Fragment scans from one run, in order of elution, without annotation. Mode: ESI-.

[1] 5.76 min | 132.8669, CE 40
# large (30-100%)
132.866
# medium (10-30%)
92.024
# small (0-10%)
53.158

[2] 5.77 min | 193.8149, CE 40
# large (30-100%)
160.841
# medium (10-30%)
158.846
# small (0-10%)
193.815; 61.987

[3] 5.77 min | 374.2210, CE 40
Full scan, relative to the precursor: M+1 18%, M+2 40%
# large (30-100%)
374.221; 303.136; 303.061; 214.234
# medium (10-30%)
71.044

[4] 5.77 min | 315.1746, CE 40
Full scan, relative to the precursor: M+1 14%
# large (30-100%)
315.174; 261.130; 154.324; 67.353
# medium (10-30%)
115.293

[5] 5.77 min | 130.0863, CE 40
# large (30-100%)
130.087; 102.987
# small (0-10%)
61.987

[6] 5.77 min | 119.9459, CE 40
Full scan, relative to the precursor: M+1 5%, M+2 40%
# large (30-100%)
92.959; 61.987
# small (0-10%)
94.029; 76.964

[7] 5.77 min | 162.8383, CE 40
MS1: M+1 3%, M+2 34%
# large (30-100%)
162.838
# small (0-10%)
162.900; 162.888

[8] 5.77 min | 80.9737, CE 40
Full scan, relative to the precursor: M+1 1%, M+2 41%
# large (30-100%)
80.916

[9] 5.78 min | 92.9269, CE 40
# large (30-100%)
92.927
# small (0-10%)
84.343; 50.545

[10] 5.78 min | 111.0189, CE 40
# large (30-100%)
111.020
# medium (10-30%)
68.995; 57.456; 51.653

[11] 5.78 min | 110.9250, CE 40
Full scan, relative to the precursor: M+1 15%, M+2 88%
# large (30-100%)
110.925
# small (0-10%)
80.103; 68.995; 56.963

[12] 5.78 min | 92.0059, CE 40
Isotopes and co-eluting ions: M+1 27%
# large (30-100%)
83.791; 62.992

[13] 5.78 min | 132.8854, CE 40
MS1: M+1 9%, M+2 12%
# large (30-100%)
132.886
# small (0-10%)
115.919; 107.035; 99.925; 92.025

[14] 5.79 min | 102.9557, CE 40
# large (30-100%)
92.959; 76.964

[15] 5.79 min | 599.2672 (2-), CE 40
# large (30-100%)
581.756; 581.257; 155.045; 114.019; 96.008
# medium (10-30%)
662.382; 590.264; 582.251; 572.753; 572.246; 494.725; 494.226; 475.241; 445.719; 398.276; 327.237; 309.227; 214.155; 211.036; 196.144; 193.023; 179.119; 173.056; 149.035; 131.046; 123.055; 113.034
# small (0-10%)
874.435

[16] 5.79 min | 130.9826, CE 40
# large (30-100%)
115.919; 102.987

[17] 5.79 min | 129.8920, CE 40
# large (30-100%)
129.892; 102.987

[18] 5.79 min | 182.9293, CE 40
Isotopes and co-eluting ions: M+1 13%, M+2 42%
# large (30-100%)
182.929; 61.987

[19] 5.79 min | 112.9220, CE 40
# large (30-100%)
112.922
# medium (10-30%)
102.987; 68.994
# small (0-10%)
93.121

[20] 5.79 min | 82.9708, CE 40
# large (30-100%)
80.300; 77.557; 76.369; 73.593; 71.613; 66.050; 62.404; 56.779; 56.088; 54.401; 54.100; 54.021; 51.991

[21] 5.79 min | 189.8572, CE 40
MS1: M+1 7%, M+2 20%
# large (30-100%)
143.864
# medium (10-30%)
189.858; 161.874; 145.861; 61.987
# small (0-10%)
102.948

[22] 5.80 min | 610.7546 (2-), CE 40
# large (30-100%)
610.761; 602.243; 601.747; 601.246; 592.250; 155.045; 114.019; 96.008
# medium (10-30%)
592.746; 495.235; 310.058; 211.034; 193.024; 173.057; 149.034; 131.046; 113.034

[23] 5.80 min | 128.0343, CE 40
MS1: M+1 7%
# large (30-100%)
128.034
# medium (10-30%)
61.987

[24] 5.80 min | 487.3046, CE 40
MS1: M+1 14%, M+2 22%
# large (30-100%)
487.304
# medium (10-30%)
303.096
# small (0-10%)
218.490

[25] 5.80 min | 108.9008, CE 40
# large (30-100%)
108.901; 83.519; 72.320; 51.175

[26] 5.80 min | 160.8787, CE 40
# large (30-100%)
132.980

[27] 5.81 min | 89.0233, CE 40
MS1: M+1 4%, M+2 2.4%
# large (30-100%)
89.023
# small (0-10%)
87.008; 71.013; 56.074

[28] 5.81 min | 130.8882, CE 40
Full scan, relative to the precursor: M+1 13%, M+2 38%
# large (30-100%)
130.888
# small (0-10%)
113.045; 102.987; 65.962

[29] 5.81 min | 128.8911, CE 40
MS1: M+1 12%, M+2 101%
# large (30-100%)
128.891
# small (0-10%)
102.987; 80.068; 61.987

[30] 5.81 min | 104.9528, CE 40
# large (30-100%)
92.959
# medium (10-30%)
62.318

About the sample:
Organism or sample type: Homo sapiens
Mass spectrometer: Thermo Q Exactive HF-X Orbitrap
Preparation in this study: Cells quenched in liquid nitrogen, ground and extracted with methanol:water 4:1 with internal standards, ultrasonicated, centrifuged; reversed-phase UPLC (HSS T3) with Q Exactive HF-X, positive and negative ion modes.
Method: negative ion mode
Genotype: non-targeting control shRNA
Material: gastric cancer cells
Strain: SNU-668 Erastin-resistant
Run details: treatment: Control
Title: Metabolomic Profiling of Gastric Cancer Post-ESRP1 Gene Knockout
